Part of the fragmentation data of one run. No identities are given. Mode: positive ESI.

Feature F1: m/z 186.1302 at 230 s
163.113 [10000] 186.130 [3901] 164.117 [3738] 145.105 [2622] 128.095 [2590] 100.064 [2491] 76.921 [2427] 162.004 [2328] 140.122 [2229] 107.049 [2032] 134.961 [2032] 181.124 [2000] 125.033 [1935] 142.082 [1935]

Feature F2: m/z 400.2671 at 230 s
400.269 [10000] 211.098 [3750] 115.113 [3655] 297.058 [3413] 267.108 [2981] 369.125 [2644] 161.128 [2500] 263.130 [2452] 384.342 [2452] 162.075 [2404] 398.329 [2404] 370.999 [2212] 137.134 [2115] 250.937 [2115]

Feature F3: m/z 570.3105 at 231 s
353.174 [10000] 395.477 [7366] 519.003 [6458] 268.979 [6092] 510.277 [5821] 142.939 [5183] 181.047 [4912] 256.972 [4912] 177.052 [4821] 368.984 [4821] 440.004 [4821] 508.012 [4546] 158.907 [4454] 308.120 [4366]

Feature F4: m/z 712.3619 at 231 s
712.359 [10000] 184.070 [7529] 279.088 [4036] 547.122 [4036] 306.006 [3916] 240.095 [3796] 253.118 [3735] 268.184 [3735] 628.998 [3735] 574.875 [3555] 493.847 [3433] 372.148 [3374] 524.238 [3374] 602.969 [3313]

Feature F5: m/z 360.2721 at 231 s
360.275 [10000] 223.166 [3430] 260.169 [2810] 153.093 [2482] 196.979 [2408] 163.026 [2372] 104.105 [2300] 305.130 [2263] 179.052 [2153] 305.168 [2153] 237.145 [2007] 181.156 [1970] 307.193 [1970] 148.099 [1935]

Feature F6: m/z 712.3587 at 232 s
712.364 [10000] 343.836 [3379] 104.106 [3289] 669.175 [3064] 607.904 [2793] 312.130 [2747] 337.113 [2659] 369.213 [2659] 393.125 [2612] 97.028 [2522] 274.060 [2478] 534.322 [2478] 232.869 [2343] 694.347 [2343]

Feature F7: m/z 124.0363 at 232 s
124.039 [10000] 84.959 [5176] 86.089 [4892]

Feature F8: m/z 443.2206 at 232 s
179.049 [10000] 149.134 [6387] 247.169 [5884] 267.189 [5713] 329.122 [5464] 415.025 [4958] 131.096 [4873] 198.074 [4873] 229.162 [4790] 354.904 [4539] 232.066 [4453] 330.116 [4453] 411.727 [4453] 436.271 [4453]

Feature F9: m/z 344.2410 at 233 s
344.238 [10000] 212.174 [4966] 301.205 [4353] 123.114 [4285] 141.127 [4150] 147.075 [4082] 298.197 [4082] 211.078 [4014] 230.041 [4014] 274.115 [3877] 267.192 [3469] 140.066 [3401] 293.183 [3401] 309.210 [3333]

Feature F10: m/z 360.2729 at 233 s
184.073 [10000] 163.075 [5483] 358.174 [3765] 313.193 [3386] 289.183 [3279] 260.163 [3225] 314.214 [3225] 116.013 [3171] 128.122 [3118] 179.050 [3064] 223.169 [2957] 269.170 [2957] 200.060 [2903] 280.238 [2903]

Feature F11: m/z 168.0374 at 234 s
123.087 [10000] 104.059 [9268] 84.964 [8418] 124.086 [8418] 124.987 [7561] 151.009 [7073] 123.114 [6951] 125.984 [6707] 113.958 [6098] 121.104 [6098] 122.077 [5244] 127.964 [5000] 144.995 [4878] 150.055 [4756]

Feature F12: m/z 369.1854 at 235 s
184.073 [10000] 258.111 [9545] 303.126 [9322] 227.093 [7638] 299.224 [7301] 280.158 [6741] 253.055 [6513] 224.935 [6404] 309.070 [6404] 155.124 [6290] 201.028 [6290] 241.950 [6176] 312.135 [6176] 185.073 [6067]

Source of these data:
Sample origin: Homo sapiens
Acquired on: maXis
Sample: time: week 4; treatment: common beauty products applied; material: skin swab, Armpit; clinical group: healthy; method: C18 positive ESI, maXis Q-TOF
Title: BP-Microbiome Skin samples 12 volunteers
